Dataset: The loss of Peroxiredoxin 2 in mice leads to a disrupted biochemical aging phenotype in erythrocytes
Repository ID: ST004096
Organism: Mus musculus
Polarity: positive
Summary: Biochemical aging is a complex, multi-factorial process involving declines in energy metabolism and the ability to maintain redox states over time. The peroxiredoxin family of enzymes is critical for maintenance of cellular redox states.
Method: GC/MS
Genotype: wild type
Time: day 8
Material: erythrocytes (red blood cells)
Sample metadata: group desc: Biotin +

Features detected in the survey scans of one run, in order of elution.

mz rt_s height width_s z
163.0 940 6.4e4 3 -
194.2 940 7.9e4 3 -
251.1 940 9.5e4 1 1
190.3 940 7.0e4 3 -
116.8 940 6.9e4 2 -
87.1 941 7.7e4 1 -
268.2 941 8.4e4 2 -
105.0 941 7.0e4 2 -
399.1 941 7.1e4 4 -
115.0 942 7.3e4 1 -
149.0 942 9.8e4 4 -
328.0 942 8.7e4 4 -
357.2 942 6.1e4 5 1
204.9 942 1.4e5 3 -
210.1 942 6.5e4 4 -
269.2 942 6.4e4 2 -
132.3 943 8.9e4 4 -
329.0 943 7.3e4 1 -
295.2 943 7.1e4 4 -
163.0 943 9.4e4 3 -
340.2 943 8.7e4 5 -
103.0 943 6.5e4 3 -
190.5 943 1.3e5 2 -
135.4 943 6.6e4 3 -
402.2 944 6.3e4 3 -
192.3 944 1.4e5 1 -
195.1 944 8.3e4 3 -
203.1 945 7.0e4 2 -
205.1 945 1.9e5 3 -
249.0 945 1.2e5 4 -
266.2 945 8.0e4 2 -
96.9 945 6.8e4 2 -
415.1 945 1.6e5 3 -
148.9 945 1.1e5 1 -
219.1 945 9.0e4 2 -
431.2 945 7.6e4 1 -
401.1 946 7.7e4 8 -
102.9 946 6.9e4 2 -
340.2 946 1.8e5 2 -
489.2 946 1.1e5 1 -
